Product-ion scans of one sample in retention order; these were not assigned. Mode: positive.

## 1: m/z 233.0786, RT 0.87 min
87.0983 (9), 94.0653 (11), 99.0530 (7), 132.0257 (11), 137.0625 (6), 151.0714 (8), 158.0805 (7), 166.9953 (7), 179.1038 (9), 188.1290 (7), 189.0698 (6), 198.1149 (4), 199.0945 (15), 204.1191 (2), 207.0157 (7), 207.1284 (3), 214.1255 (7), 215.1438 (8), 217.0501 (8), 217.1074 (37), 217.1470 (5), 223.9257 (4), 233.0780 (100)

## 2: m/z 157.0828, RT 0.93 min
85.0635 (7), 87.0099 (7), 97.9878 (11), 98.0661 (8), 99.0435 (10), 102.9715 (7), 110.0729 (24), 111.0423 (14), 111.0779 (11), 121.0044 (8), 121.0995 (7), 139.0471 (7), 139.9611 (10), 146.9895 (14), 157.0816 (100)

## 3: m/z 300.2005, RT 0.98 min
76.0396 (5), 89.0580 (4), 107.0868 (5), 133.0871 (7), 135.0783 (5), 137.0938 (3), 143.0039 (5), 143.0641 (6), 143.1080 (8), 145.1031 (4), 147.0798 (4), 155.1040 (4), 161.0942 (3), 171.1063 (4), 177.1107 (16), 181.0495 (5), 183.0940 (4), 195.1264 (4), 197.1364 (3), 203.1247 (3), 223.0813 (4), 223.2043 (3), 237.2256 (4), 239.0839 (6), 240.0558 (3), 253.1385 (3), 255.1557 (4), 256.0900 (5), 257.0555 (4), 267.1567 (3), 283.1755 (100), 284.1659 (13), 284.1965 (10), 285.1768 (6), 298.2571 (5), 300.2044 (10)

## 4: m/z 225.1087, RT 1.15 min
105.0662 (8), 111.0452 (5), 120.0789 (7), 125.1047 (4), 127.0965 (9), 127.1139 (5), 129.0245 (4), 153.0883 (6), 165.0491 (6), 167.1052 (10), 184.9870 (5), 189.0888 (4), 189.1324 (10), 196.9305 (8), 201.0052 (4), 206.0761 (6), 207.1056 (13), 207.1372 (17), 209.0448 (6), 209.1549 (6), 225.1101 (100)

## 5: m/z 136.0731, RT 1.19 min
89.0599 (47), 100.9314 (9), 109.0646 (12), 117.9567 (13), 118.0667 (12), 118.9406 (5), 119.0903 (15), 136.0731 (100)

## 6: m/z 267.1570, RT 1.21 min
77.0627 (4), 93.0674 (4), 102.0604 (5), 115.0765 (4), 125.0956 (4), 135.0640 (5), 135.1206 (5), 136.0853 (5), 166.0812 (5), 167.0650 (7), 173.0951 (5), 173.1345 (6), 175.1096 (4), 175.1302 (5), 176.1093 (5), 183.1031 (6), 187.0786 (5), 203.0441 (8), 206.0717 (4), 207.1040 (10), 207.1323 (4), 209.0752 (4), 209.1210 (6), 216.9678 (4), 223.1319 (12), 230.1065 (4), 231.1542 (4), 248.1843 (6), 249.0694 (6), 249.1564 (12), 250.9707 (4), 251.1222 (5), 251.1846 (17), 264.0552 (5), 265.1073 (4), 267.1560 (100)

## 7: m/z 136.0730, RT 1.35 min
77.0480 (16), 105.0730 (9), 108.9581 (9), 109.0993 (9), 118.9458 (9), 119.0477 (12), 136.0754 (100)

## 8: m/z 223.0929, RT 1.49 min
82.0280 (8), 104.0391 (11), 120.0808 (7), 125.0789 (9), 127.0749 (9), 133.1047 (8), 137.0955 (4), 151.0848 (9), 159.0904 (12), 160.0233 (11), 165.0106 (8), 166.0948 (8), 174.0707 (10), 179.0018 (10), 187.0957 (10), 187.1144 (12), 204.0856 (7), 207.1059 (9), 207.1315 (18), 218.9030 (3), 223.0969 (100)

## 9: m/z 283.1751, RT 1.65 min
80.9523 (49), 85.0667 (48), 95.0576 (55), 109.1032 (33), 112.9895 (36), 127.0719 (32), 127.1155 (53), 130.1564 (32), 133.0897 (68), 164.0700 (31), 167.1062 (37), 181.1541 (29), 183.1386 (28), 189.0894 (36), 193.0688 (42), 195.1176 (46), 205.1219 (88), 206.0319 (37), 207.0933 (19), 220.1444 (46), 223.0669 (35), 225.1111 (20), 231.1402 (57), 240.1449 (31), 247.1274 (25), 247.1462 (23), 263.0833 (30), 264.0406 (39), 265.0625 (53), 265.1443 (100), 266.1124 (29), 266.9721 (23), 267.1247 (57), 267.1765 (54), 281.1409 (49), 281.2794 (27)

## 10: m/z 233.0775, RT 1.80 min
101.0579 (4), 121.1031 (4), 139.0747 (2), 147.0283 (8), 173.0127 (5), 173.0808 (7), 175.1169 (6), 176.0755 (4), 181.0914 (5), 183.0987 (3), 184.1059 (5), 187.1606 (6), 188.1248 (4), 195.1196 (5), 197.1165 (4), 210.0607 (4), 214.0585 (3), 217.1096 (15), 217.1451 (4), 233.0779 (100)

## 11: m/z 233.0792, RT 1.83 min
95.0642 (3), 98.9480 (2), 113.0990 (6), 123.0790 (6), 130.0544 (5), 139.0390 (5), 139.0759 (4), 140.0755 (3), 151.1113 (4), 155.0641 (6), 155.0930 (5), 156.0791 (5), 164.1155 (4), 173.0878 (4), 174.0829 (4), 179.0981 (5), 197.1148 (3), 199.0902 (4), 199.1317 (3), 215.0275 (4), 215.0932 (3), 215.2167 (2), 217.1136 (14), 217.1403 (11), 233.0778 (100)

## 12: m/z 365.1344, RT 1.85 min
84.0820 (7), 99.0797 (18), 111.0436 (7), 116.0726 (17), 117.0898 (7), 129.0529 (8), 130.0500 (7), 140.0415 (6), 151.0399 (8), 165.8437 (7), 167.0648 (7), 175.1326 (8), 187.1451 (11), 194.9198 (8), 195.1103 (8), 205.0990 (10), 205.1345 (7), 206.0883 (11), 223.0966 (7), 223.1578 (9), 225.1216 (7), 233.0040 (8), 233.0759 (6), 245.0924 (8), 247.1328 (6), 248.1044 (6), 248.9429 (7), 252.1152 (7), 264.1237 (7), 271.2696 (7), 307.1510 (7), 309.0815 (7), 321.1070 (7), 346.1505 (7), 349.2542 (13), 365.1355 (100)

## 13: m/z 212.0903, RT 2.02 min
95.0887 (6), 105.0353 (24), 111.0517 (6), 119.0818 (4), 123.0788 (5), 125.0618 (5), 134.0170 (6), 135.0750 (5), 147.0869 (7), 149.0597 (75), 149.8500 (4), 153.0546 (5), 153.0901 (6), 163.1106 (5), 165.0893 (4), 166.0763 (6), 167.0685 (5), 167.1089 (9), 170.1069 (3), 175.1490 (8), 181.0841 (4), 193.0860 (5), 193.1318 (4), 193.1590 (4), 195.1175 (7), 195.1488 (5), 195.9648 (4), 196.1020 (5), 197.0834 (5), 199.0631 (3), 212.0871 (100)

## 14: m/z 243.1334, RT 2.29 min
86.0970 (25), 95.0489 (6), 99.0785 (5), 101.0588 (8), 101.9402 (4), 109.0884 (4), 123.0872 (6), 129.0655 (18), 132.1019 (37), 135.0760 (4), 137.0903 (5), 147.0857 (4), 149.0957 (6), 150.1026 (7), 151.0837 (5), 153.0871 (6), 156.0565 (4), 161.1277 (5), 172.1135 (5), 181.1234 (8), 182.9056 (5), 183.0909 (4), 186.1548 (4), 197.1267 (68), 207.0626 (6), 207.1382 (14), 209.0792 (5), 209.1142 (4), 224.1350 (8), 225.1079 (13), 225.1453 (6), 226.1234 (5), 227.0861 (5), 227.1189 (4), 231.1421 (4), 243.1304 (100)

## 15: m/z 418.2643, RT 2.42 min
85.0310 (2), 89.0590 (3), 101.0582 (7), 102.0613 (4), 123.0804 (2), 125.0945 (2), 133.0860 (19), 145.0870 (5), 165.0897 (2), 175.1044 (2), 177.1085 (5), 189.1164 (4), 195.1248 (4), 197.1240 (3), 202.1133 (2), 209.0828 (3), 215.0562 (2), 215.1252 (3), 216.1202 (5), 217.1246 (2), 223.0991 (2), 232.0636 (3), 233.0791 (3), 233.1048 (2), 239.1455 (4), 251.1497 (4), 258.1486 (2), 275.1697 (2), 298.2143 (2), 390.1519 (2), 401.2393 (100), 401.4083 (3), 402.2433 (22), 403.2459 (3), 416.2794 (3), 418.2658 (12)

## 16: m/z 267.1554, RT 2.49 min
103.0562 (4), 106.0672 (5), 109.0710 (6), 109.0978 (6), 123.0777 (7), 124.0862 (14), 129.0960 (5), 130.0544 (5), 137.0596 (5), 139.1157 (5), 147.0664 (5), 150.0559 (5), 165.0641 (5), 172.0599 (4), 173.1514 (6), 176.0340 (4), 178.0639 (5), 180.0337 (4), 182.1272 (5), 183.0934 (5), 189.0979 (4), 191.0259 (5), 191.0854 (6), 200.1112 (5), 202.0972 (5), 208.1393 (4), 231.1418 (6), 233.1198 (7), 237.1273 (4), 249.0655 (4), 249.1096 (43), 249.1464 (15), 250.1502 (6), 251.1258 (16), 251.1826 (9), 267.1570 (100)

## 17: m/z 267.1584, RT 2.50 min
99.0443 (4), 101.0657 (6), 111.0439 (3), 126.0964 (3), 129.1011 (3), 130.0507 (5), 131.0518 (5), 132.0550 (3), 134.0909 (3), 135.0822 (4), 139.1120 (4), 145.1042 (6), 149.1028 (3), 163.1144 (6), 165.1256 (5), 167.1075 (4), 183.1081 (3), 187.0524 (4), 187.0815 (3), 189.1269 (3), 203.1460 (3), 208.1344 (3), 209.1165 (5), 213.1309 (3), 222.0891 (3), 222.1125 (4), 231.1355 (5), 231.1591 (3), 232.1380 (3), 239.1333 (4), 249.1115 (18), 249.1670 (5), 250.1144 (6), 251.1271 (5), 251.1865 (9), 267.1565 (100)

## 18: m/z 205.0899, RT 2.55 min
97.0697 (7), 105.0540 (8), 107.0831 (5), 111.0393 (6), 113.0583 (5), 115.0719 (6), 127.1088 (4), 133.0880 (4), 153.0884 (2), 159.1133 (6), 161.0657 (8), 163.0276 (5), 169.0856 (9), 170.0859 (5), 171.0998 (7), 183.0771 (17), 187.0754 (2), 187.0998 (20), 188.1040 (8), 189.1069 (4), 205.0882 (100)

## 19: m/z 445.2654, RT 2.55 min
111.0444 (7), 133.0854 (10), 145.0820 (3), 147.0785 (3), 159.0791 (4), 159.1172 (3), 173.0955 (2), 175.0752 (4), 176.0799 (2), 177.1134 (4), 187.1109 (3), 189.0889 (3), 189.1308 (2), 193.0844 (12), 195.1182 (2), 199.1123 (6), 201.1255 (3), 211.1114 (3), 217.1245 (4), 229.1217 (3), 235.1308 (3), 247.1343 (14), 248.1366 (4), 265.1436 (100), 266.1470 (20), 283.1593 (3), 445.2644 (16)

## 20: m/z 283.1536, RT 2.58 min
98.0647 (3), 99.0452 (4), 107.0859 (4), 109.0974 (3), 115.0857 (3), 123.0457 (5), 133.0891 (2), 139.1112 (3), 151.0723 (4), 153.0965 (5), 155.0731 (3), 165.0538 (2), 165.0903 (4), 165.1246 (2), 187.1097 (3), 196.0737 (3), 197.0745 (3), 203.0347 (3), 205.1216 (4), 207.0999 (6), 211.0926 (7), 223.1338 (4), 225.1099 (5), 229.1165 (2), 231.0999 (3), 237.1728 (3), 243.1210 (3), 247.1333 (10), 257.0671 (2), 265.1420 (22), 266.1391 (8), 267.1224 (6), 267.1619 (2), 275.1465 (3), 281.1360 (21), 283.1508 (100)

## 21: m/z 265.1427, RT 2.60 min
91.0527 (2), 107.0814 (3), 109.0627 (3), 111.0433 (6), 117.0923 (3), 119.0862 (6), 131.0857 (3), 133.0777 (3), 145.0673 (3), 155.1045 (5), 159.1195 (6), 171.0769 (3), 173.0950 (3), 173.1311 (7), 175.0736 (8), 178.0838 (4), 181.0990 (4), 187.1089 (6), 188.0486 (3), 189.1219 (3), 193.0888 (7), 201.1297 (4), 207.0988 (6), 209.1263 (4), 211.0977 (3), 217.1167 (3), 221.1216 (3), 228.1312 (3), 229.1263 (4), 231.1261 (4), 232.1147 (3), 241.1099 (3), 247.1331 (5), 248.1323 (3), 249.1109 (8), 265.1430 (100)

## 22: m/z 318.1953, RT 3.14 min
87.0426 (11), 89.0602 (79), 99.0418 (20), 101.0592 (12), 102.0677 (9), 107.0718 (4), 115.0737 (4), 125.0600 (7), 128.1107 (4), 132.0694 (4), 133.0850 (100), 134.0914 (5), 146.0941 (6), 147.0380 (6), 149.0617 (10), 155.0990 (13), 164.1031 (17), 165.0681 (4), 165.0924 (4), 167.0341 (54), 177.1125 (65), 183.1033 (13), 193.0548 (6), 199.1271 (8), 221.1400 (18), 237.0950 (6), 239.1476 (14), 240.0827 (4), 256.1687 (8), 259.1052 (4), 263.1609 (5), 265.1851 (5), 283.1548 (37), 284.1602 (8), 299.1431 (4), 301.1909 (8)

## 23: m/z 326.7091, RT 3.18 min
89.0588 (68), 99.0420 (24), 109.1029 (25), 123.0834 (31), 125.0621 (20), 137.0591 (41), 153.0930 (30), 177.1125 (32), 180.0632 (22), 181.0493 (28), 183.1026 (31), 191.0818 (21), 193.0874 (23), 210.1571 (20), 211.0708 (66), 221.1540 (19), 236.0743 (19), 237.0929 (34), 245.0918 (31), 249.0961 (28), 249.1855 (24), 263.1109 (50), 264.1063 (23), 283.2207 (31), 291.1022 (73), 291.1933 (23), 293.1171 (46), 295.1349 (25), 307.1628 (19), 307.1918 (24), 309.1123 (34), 309.2102 (40), 310.0800 (27), 311.1263 (69), 325.1655 (82), 325.1954 (100)

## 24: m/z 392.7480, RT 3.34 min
87.0467 (9), 89.0600 (100), 102.0676 (19), 131.0709 (11), 133.0851 (99), 134.0864 (11), 137.0587 (10), 139.0771 (10), 149.0241 (12), 151.0791 (10), 167.0680 (16), 177.1108 (64), 199.1262 (15), 199.1814 (10), 217.1047 (11), 221.1068 (7), 221.1411 (11), 230.1283 (8), 233.0781 (12), 239.1513 (10), 245.1397 (10), 251.1094 (8), 262.1612 (15), 283.1725 (13), 325.2108 (8), 327.1944 (8), 333.1609 (9), 359.2275 (8), 374.1963 (8), 375.2068 (8), 384.2352 (33), 384.7364 (8), 390.1996 (8), 390.2521 (13), 391.1656 (25), 391.2054 (38)

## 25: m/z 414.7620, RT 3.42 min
103.0421 (38), 133.0878 (37), 145.1028 (26), 151.1048 (19), 153.0518 (25), 155.1125 (19), 162.0630 (21), 163.1182 (24), 167.0682 (100), 169.0832 (23), 173.0671 (26), 177.1138 (76), 201.1196 (23), 205.0859 (33), 210.1286 (26), 211.1331 (24), 221.1584 (20), 233.0726 (26), 239.0911 (26), 243.1349 (34), 248.1003 (23), 321.1696 (19), 327.1818 (24), 359.2147 (31), 361.2026 (26), 361.2318 (23), 365.1642 (21), 368.2321 (21), 377.2293 (22), 377.2700 (32), 380.2616 (19), 395.2677 (30), 398.2404 (21), 406.2562 (27), 413.2073 (53), 413.2459 (30)

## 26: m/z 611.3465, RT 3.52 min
89.0613 (29), 95.0479 (9), 99.0444 (8), 111.0441 (8), 133.0860 (100), 151.0369 (13), 151.0964 (11), 155.0697 (12), 177.1105 (35), 195.1230 (11), 199.0962 (17), 239.1484 (21), 243.1198 (6), 261.1304 (17), 283.1774 (12), 287.1479 (18), 327.1965 (13), 331.1712 (14), 349.1843 (15), 371.2189 (8), 375.1985 (10), 382.2217 (7), 393.2049 (9), 419.2293 (8), 437.2336 (8), 459.2777 (7), 481.2640 (8), 525.2865 (8), 545.3132 (6), 600.3400 (24), 608.3169 (15), 608.8304 (10), 609.2572 (9), 609.2973 (9), 609.3417 (17), 611.3476 (64)

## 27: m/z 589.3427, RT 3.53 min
89.0616 (63), 95.0787 (24), 125.0950 (35), 133.0857 (100), 137.0596 (35), 151.0961 (24), 156.0766 (24), 177.1096 (53), 181.0494 (56), 181.1142 (24), 199.0894 (43), 237.1318 (34), 239.1494 (61), 251.1195 (24), 271.0718 (27), 283.0735 (25), 301.1086 (23), 316.6736 (24), 327.1967 (32), 332.1782 (32), 345.1210 (26), 363.1087 (29), 371.2304 (51), 375.2121 (25), 415.2528 (33), 463.2575 (28), 491.1787 (27), 547.3479 (29), 569.3207 (30), 571.2537 (25), 578.3269 (50), 586.3018 (55), 586.3352 (34), 587.2123 (47), 587.2700 (25), 589.3425 (98)

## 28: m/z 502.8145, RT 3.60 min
80.0555 (22), 85.0409 (26), 87.0475 (17), 89.0591 (42), 107.0731 (24), 113.0732 (17), 121.0638 (17), 131.0470 (22), 133.0860 (100), 143.0524 (18), 155.0662 (24), 163.0740 (28), 177.1117 (77), 197.1083 (19), 199.1251 (32), 209.1132 (25), 212.1065 (24), 221.1447 (24), 223.1337 (22), 233.1492 (22), 243.1217 (17), 244.1577 (21), 265.1617 (28), 271.0971 (17), 276.1671 (17), 277.1485 (22), 283.1816 (31), 285.1225 (24), 291.1541 (20), 477.5569 (18), 479.1668 (16), 481.2582 (17), 494.3023 (23), 501.2053 (17), 501.2274 (23), 501.2701 (23)

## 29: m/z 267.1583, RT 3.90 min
86.0619 (24), 95.0825 (24), 99.0569 (27), 100.1133 (23), 115.0772 (32), 116.9845 (24), 117.0516 (24), 125.0982 (26), 135.1177 (45), 138.0908 (21), 149.0286 (22), 149.1018 (25), 155.0709 (21), 165.0271 (22), 167.0997 (40), 169.0868 (22), 169.1180 (23), 172.1096 (23), 183.0997 (36), 189.1266 (32), 190.1367 (31), 193.1210 (21), 205.0699 (30), 206.0912 (24), 209.1123 (21), 231.1507 (26), 233.1777 (56), 234.1405 (27), 249.1087 (39), 249.1524 (100), 250.1458 (27), 251.1236 (41), 251.1638 (70), 258.0474 (22), 260.0838 (26), 265.1684 (26)

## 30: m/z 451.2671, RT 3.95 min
105.0705 (5), 123.0801 (4), 139.0383 (3), 145.1022 (3), 167.0681 (8), 171.0996 (6), 189.1077 (3), 201.1353 (3), 209.0788 (4), 227.1238 (4), 235.0948 (7), 239.0915 (4), 245.1384 (10), 251.1249 (9), 263.1331 (3), 263.1712 (3), 265.1079 (5), 265.1407 (4), 267.1554 (3), 285.0803 (4), 303.0873 (4), 333.1589 (3), 335.1832 (4), 345.2053 (3), 387.1426 (3), 393.2222 (7), 414.2319 (4), 415.1734 (3), 415.2314 (6), 415.2598 (3), 416.1804 (3), 417.2409 (3), 431.2293 (11), 433.2603 (8), 449.2547 (33), 451.2674 (100)

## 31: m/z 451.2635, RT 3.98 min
95.0866 (4), 121.0402 (3), 167.1065 (3), 189.1087 (3), 203.1262 (4), 221.1118 (4), 231.1320 (4), 234.1624 (3), 235.0855 (4), 245.1373 (8), 251.1227 (6), 251.1606 (4), 257.1120 (4), 261.1281 (5), 266.1086 (5), 268.1760 (3), 271.0946 (4), 289.1750 (3), 315.1946 (4), 324.1906 (3), 335.1831 (5), 351.1869 (4), 362.1790 (3), 375.2153 (4), 377.1978 (4), 393.2342 (6), 397.2260 (4), 408.2758 (3), 415.1769 (4), 415.2294 (6), 431.2393 (5), 432.2430 (3), 433.2623 (7), 435.2648 (5), 449.2484 (28), 451.2687 (100)

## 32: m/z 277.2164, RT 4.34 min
93.0558 (29), 95.0835 (50), 107.0448 (20), 114.0943 (20), 131.0856 (19), 143.0828 (23), 150.1207 (28), 159.1116 (26), 166.1677 (20), 172.1184 (17), 177.0519 (16), 177.1616 (16), 191.1015 (18), 192.1103 (17), 194.0933 (29), 199.1584 (20), 205.0960 (16), 205.1123 (21), 213.1101 (16), 213.1597 (21), 215.1289 (16), 216.1256 (25), 217.1078 (16), 219.0157 (17), 219.1491 (26), 233.1350 (68), 240.0121 (18), 241.1768 (24), 242.1257 (23), 243.1914 (23), 259.1990 (38), 260.1914 (18), 260.2114 (23), 261.1521 (16), 270.1070 (29), 277.2151 (100)

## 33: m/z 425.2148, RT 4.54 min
99.0789 (5), 125.0963 (3), 141.0945 (3), 147.1148 (4), 151.0737 (4), 153.0932 (5), 157.1213 (5), 173.1626 (3), 183.1398 (4), 202.1018 (5), 209.1194 (4), 215.1320 (3), 217.1562 (4), 229.1503 (8), 237.1131 (5), 261.1475 (4), 267.1189 (5), 267.1547 (5), 275.0572 (3), 338.7791 (3), 373.2329 (3), 391.2379 (4), 392.2509 (3), 405.2377 (3), 406.2353 (5), 407.2525 (4), 407.2996 (7), 408.2395 (3), 408.2979 (6), 409.2633 (4), 409.3669 (3), 410.2341 (3), 411.2806 (3), 423.2413 (14), 423.2671 (12), 425.2152 (100)

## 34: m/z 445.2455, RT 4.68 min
95.0531 (18), 109.1029 (17), 137.0960 (31), 143.1096 (21), 147.0460 (27), 155.1051 (28), 159.1147 (19), 177.1107 (18), 189.0917 (26), 189.1084 (28), 209.1562 (39), 223.1692 (20), 227.1283 (55), 229.1444 (18), 231.1212 (23), 233.1221 (23), 239.1273 (100), 253.1462 (26), 257.1334 (18), 282.1507 (17), 283.1783 (20), 321.1726 (84), 322.1732 (19), 339.1917 (23), 393.2680 (18), 402.2713 (22), 409.2224 (40), 409.2639 (47), 411.2353 (38), 412.2876 (23), 425.2968 (17), 427.2388 (59), 428.2339 (29), 429.2443 (21), 443.2664 (23), 445.2445 (51)

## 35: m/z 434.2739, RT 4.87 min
99.0851 (4), 109.0986 (8), 110.1039 (5), 125.0938 (7), 155.1066 (5), 173.1135 (5), 175.1138 (4), 179.1063 (5), 183.1165 (5), 189.1086 (12), 209.0787 (6), 217.1512 (5), 218.1489 (4), 227.1264 (68), 228.1304 (12), 229.1433 (17), 231.1204 (4), 243.1675 (5), 245.1382 (30), 246.1460 (5), 261.1425 (7), 293.1648 (4), 335.1815 (5), 335.2417 (4), 375.2167 (4), 397.2601 (7), 399.2393 (100), 400.2414 (18), 401.2461 (5), 415.2294 (5), 415.2607 (6), 417.2581 (6), 418.2678 (4), 432.2368 (6), 432.2728 (8), 432.3651 (12)

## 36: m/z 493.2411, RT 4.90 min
119.0923 (1), 132.1011 (1), 139.0490 (1), 143.1059 (2), 149.0925 (2), 155.1057 (2), 161.0924 (1), 165.0909 (1), 181.1177 (1), 189.1118 (1), 199.1135 (2), 209.1165 (1), 211.0978 (2), 221.1567 (1), 227.1273 (4), 245.1394 (3), 249.1091 (27), 250.1068 (2), 263.0850 (1), 267.1246 (2), 277.1751 (2), 284.1701 (1), 305.1338 (11), 305.1984 (1), 306.1180 (1), 307.2656 (1), 472.3472 (2), 473.2480 (2), 473.2802 (3), 475.2596 (2), 477.3270 (1), 490.2701 (1), 490.3503 (1), 491.2618 (4), 491.3021 (6), 493.2412 (100)

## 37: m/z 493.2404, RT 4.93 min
85.0648 (4), 92.0536 (4), 111.0802 (8), 133.0965 (7), 165.0902 (5), 167.1124 (6), 173.1299 (4), 179.1072 (4), 189.1154 (4), 197.1120 (5), 205.1311 (4), 227.1259 (5), 230.1433 (4), 233.1156 (5), 246.1419 (4), 249.1075 (20), 251.1231 (7), 253.1599 (6), 303.1947 (5), 305.1350 (12), 306.1360 (4), 307.1878 (7), 325.2070 (5), 333.1721 (6), 335.1778 (7), 363.2190 (4), 375.2089 (4), 386.2425 (4), 439.2812 (4), 473.2726 (6), 477.2491 (6), 477.3321 (4), 490.3126 (5), 491.2601 (16), 491.2978 (28), 493.2445 (100)

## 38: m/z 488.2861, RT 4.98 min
95.0861 (8), 99.0412 (8), 123.0789 (6), 125.0951 (15), 135.1183 (10), 137.1337 (14), 145.0995 (13), 161.1296 (6), 163.1150 (8), 171.0980 (6), 181.1241 (7), 189.1152 (9), 209.1160 (17), 218.1657 (6), 227.1279 (100), 228.1321 (7), 229.1332 (7), 245.1372 (44), 246.1395 (6), 269.1881 (6), 283.1561 (17), 284.1524 (6), 343.2181 (6), 371.1791 (8), 434.3100 (7), 452.2753 (7), 453.2518 (63), 453.3244 (7), 454.2535 (15), 455.2636 (6), 469.2860 (13), 471.2475 (18), 471.3294 (13), 485.2564 (6), 485.3190 (7), 486.3028 (11)

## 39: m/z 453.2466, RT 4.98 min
83.0488 (6), 93.0728 (4), 125.0938 (5), 129.0998 (5), 134.1118 (5), 135.0869 (5), 135.1164 (7), 141.0898 (5), 149.0887 (4), 163.1091 (7), 175.1128 (5), 181.0843 (7), 183.1055 (5), 193.1193 (4), 203.1416 (6), 209.1534 (5), 211.1488 (6), 212.1298 (5), 214.1243 (5), 227.1301 (7), 231.1597 (5), 233.1756 (6), 247.1671 (5), 257.1534 (4), 265.1405 (9), 275.0572 (5), 299.1983 (4), 303.2108 (4), 310.1560 (5), 325.2182 (7), 383.2601 (6), 434.2675 (8), 435.2696 (8), 451.2664 (49), 451.3006 (35), 453.2463 (100)

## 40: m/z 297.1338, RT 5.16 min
95.0483 (19), 95.0871 (35), 107.0873 (21), 109.1028 (20), 113.0975 (21), 121.1030 (17), 123.1152 (24), 125.0961 (18), 127.1151 (21), 131.0833 (18), 133.0659 (100), 134.0660 (16), 137.1282 (15), 139.1111 (15), 142.9410 (15), 149.1309 (15), 151.1162 (18), 155.1117 (19), 163.1504 (37), 177.1276 (17), 181.1549 (16), 196.1056 (17), 204.0903 (16), 205.1097 (16), 214.1268 (16), 222.1208 (17), 222.1398 (16), 249.1864 (19), 277.2162 (43), 279.1796 (19), 279.2293 (67), 280.2361 (30), 280.2684 (40), 285.1295 (21), 295.1889 (22), 295.2207 (25)

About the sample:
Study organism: Homo sapiens
Acquired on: maXis
Preparation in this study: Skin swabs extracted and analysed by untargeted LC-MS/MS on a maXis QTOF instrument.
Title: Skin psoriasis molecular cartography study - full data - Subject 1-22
